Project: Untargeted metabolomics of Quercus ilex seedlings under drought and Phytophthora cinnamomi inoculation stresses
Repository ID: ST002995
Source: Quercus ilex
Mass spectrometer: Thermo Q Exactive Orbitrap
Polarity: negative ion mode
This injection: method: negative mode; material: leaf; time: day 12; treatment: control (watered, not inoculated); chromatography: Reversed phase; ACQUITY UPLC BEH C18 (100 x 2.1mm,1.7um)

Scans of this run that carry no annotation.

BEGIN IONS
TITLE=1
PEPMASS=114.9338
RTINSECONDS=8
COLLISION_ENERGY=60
68.9958 100
69.9990 2
78.9592 5
97.9314 32
114.9342 40
END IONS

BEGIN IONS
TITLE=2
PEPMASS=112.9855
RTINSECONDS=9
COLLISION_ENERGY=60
68.9958 100
112.9857 2
END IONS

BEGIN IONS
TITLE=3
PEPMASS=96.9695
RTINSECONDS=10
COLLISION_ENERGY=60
78.9591 100
96.9697 9
END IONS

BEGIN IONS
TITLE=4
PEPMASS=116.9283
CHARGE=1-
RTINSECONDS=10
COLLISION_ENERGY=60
99.9259 92
116.9286 100
END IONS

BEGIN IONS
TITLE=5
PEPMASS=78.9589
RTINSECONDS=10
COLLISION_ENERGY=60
62.9642 1
78.9591 100
END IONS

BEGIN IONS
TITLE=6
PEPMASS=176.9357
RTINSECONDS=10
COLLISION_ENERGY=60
78.9591 100
158.9254 9
176.9363 5
END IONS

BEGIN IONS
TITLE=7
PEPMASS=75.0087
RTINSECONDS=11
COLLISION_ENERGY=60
72.9931 6
75.0088 100
END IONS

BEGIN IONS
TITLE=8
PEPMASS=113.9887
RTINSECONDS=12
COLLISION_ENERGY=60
68.9958 100
69.9992 95
113.9890 4
END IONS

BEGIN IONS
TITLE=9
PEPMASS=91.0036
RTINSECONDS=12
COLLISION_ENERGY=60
50.5020 86
56.3426 89
65.8575 85
69.1928 90
72.9647 91
84.1805 100
END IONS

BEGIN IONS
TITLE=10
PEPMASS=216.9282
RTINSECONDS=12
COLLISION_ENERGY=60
78.9591 100
96.9605 7
96.9697 47
END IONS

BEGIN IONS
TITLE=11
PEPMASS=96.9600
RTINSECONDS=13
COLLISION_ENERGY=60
78.9591 100
96.9602 3
END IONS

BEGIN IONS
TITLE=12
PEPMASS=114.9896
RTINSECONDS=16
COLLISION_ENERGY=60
68.9958 100
69.9990 3
78.9592 6
97.9315 31
114.9901 2
END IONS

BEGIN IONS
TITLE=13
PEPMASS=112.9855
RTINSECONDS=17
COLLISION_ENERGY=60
68.9958 100
112.9857 2
END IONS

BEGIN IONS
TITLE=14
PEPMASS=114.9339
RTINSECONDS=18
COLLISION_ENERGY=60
68.9958 100
69.9990 3
78.9591 6
97.9314 30
114.9342 41
END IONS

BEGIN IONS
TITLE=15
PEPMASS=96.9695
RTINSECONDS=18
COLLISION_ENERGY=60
78.9591 100
96.9697 10
END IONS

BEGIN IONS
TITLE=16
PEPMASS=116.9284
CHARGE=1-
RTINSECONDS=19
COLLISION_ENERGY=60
99.9259 99
116.9286 100
END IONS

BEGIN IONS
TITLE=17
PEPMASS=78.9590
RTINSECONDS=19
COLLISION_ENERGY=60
62.9642 1
78.9591 100
END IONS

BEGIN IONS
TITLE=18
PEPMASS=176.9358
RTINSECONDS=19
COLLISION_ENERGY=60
78.9591 100
158.9254 9
176.9360 4
END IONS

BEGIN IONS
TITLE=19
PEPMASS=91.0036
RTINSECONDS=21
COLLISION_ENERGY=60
52.5094 96
53.8590 97
55.7335 89
56.3683 93
60.4538 100
END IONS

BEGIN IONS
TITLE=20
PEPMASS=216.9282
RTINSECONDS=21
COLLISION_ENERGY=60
78.9591 100
96.9605 6
96.9697 43
END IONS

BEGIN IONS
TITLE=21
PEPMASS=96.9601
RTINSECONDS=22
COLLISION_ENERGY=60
78.9591 100
96.9602 3
END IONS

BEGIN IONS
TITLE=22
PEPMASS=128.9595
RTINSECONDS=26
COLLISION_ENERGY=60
55.4637 36
60.7753 39
62.4285 43
66.5249 35
74.9172 35
91.4600 100
91.4649 41
104.2008 40
122.6557 45
END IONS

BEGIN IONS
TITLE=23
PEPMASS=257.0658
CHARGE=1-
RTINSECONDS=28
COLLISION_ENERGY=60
78.9591 100
80.9629 5
96.9599 18
103.0646 6
125.8737 7
131.0824 16
136.9172 7
156.9491 8
157.1473 7
185.8776 7
203.8689 7
219.8454 14
220.8463 14
221.8423 28
END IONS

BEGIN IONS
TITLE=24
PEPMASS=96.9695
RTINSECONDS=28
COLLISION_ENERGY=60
78.9591 100
79.9574 27
END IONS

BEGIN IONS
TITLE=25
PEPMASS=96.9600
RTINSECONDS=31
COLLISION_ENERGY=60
78.9591 5
79.9575 18
96.9602 100
END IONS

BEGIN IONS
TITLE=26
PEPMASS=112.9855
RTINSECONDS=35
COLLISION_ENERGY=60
68.9958 100
112.9856 2
END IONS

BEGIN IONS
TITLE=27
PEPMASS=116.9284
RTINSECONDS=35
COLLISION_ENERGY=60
73.0295 6
99.9259 94
116.9286 100
END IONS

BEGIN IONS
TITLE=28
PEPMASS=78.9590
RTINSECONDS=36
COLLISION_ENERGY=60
62.9641 1
78.9591 100
END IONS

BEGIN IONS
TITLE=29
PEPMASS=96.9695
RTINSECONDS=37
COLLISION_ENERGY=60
78.9591 100
79.9574 5
96.9698 8
END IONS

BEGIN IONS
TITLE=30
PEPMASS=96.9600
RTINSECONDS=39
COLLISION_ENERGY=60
78.9591 100
79.9574 4
96.9602 21
END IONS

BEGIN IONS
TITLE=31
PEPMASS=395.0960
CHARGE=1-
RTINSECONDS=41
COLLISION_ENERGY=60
78.9591 100
96.9604 18
96.9697 72
END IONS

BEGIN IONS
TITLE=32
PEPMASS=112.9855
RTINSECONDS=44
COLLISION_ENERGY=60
68.9958 100
112.9857 2
END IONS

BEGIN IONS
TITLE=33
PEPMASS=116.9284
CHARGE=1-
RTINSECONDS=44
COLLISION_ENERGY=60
73.0296 2
99.9259 89
116.9286 100
END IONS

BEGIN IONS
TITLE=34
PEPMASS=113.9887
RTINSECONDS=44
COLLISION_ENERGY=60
68.9958 100
69.9992 93
113.9891 5
END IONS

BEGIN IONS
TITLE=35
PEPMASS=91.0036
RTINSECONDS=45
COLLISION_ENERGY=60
51.7499 72
52.7036 78
53.4530 82
56.1995 76
72.5637 81
75.1032 80
80.0084 100
81.1195 96
END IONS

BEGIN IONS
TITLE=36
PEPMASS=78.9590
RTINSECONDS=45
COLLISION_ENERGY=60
62.9642 1
78.9591 100
END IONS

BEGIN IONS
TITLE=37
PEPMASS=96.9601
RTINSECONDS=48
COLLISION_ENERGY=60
78.9591 100
96.9602 9
END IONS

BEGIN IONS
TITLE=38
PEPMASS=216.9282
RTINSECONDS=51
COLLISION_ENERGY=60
78.9591 100
96.9602 18
96.9698 43
111.0089 8
198.9185 2
END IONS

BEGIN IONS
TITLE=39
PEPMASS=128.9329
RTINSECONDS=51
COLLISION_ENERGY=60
84.9432 100
85.0296 15
END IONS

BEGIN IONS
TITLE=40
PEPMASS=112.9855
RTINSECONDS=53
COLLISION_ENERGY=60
68.9958 100
112.9857 2
END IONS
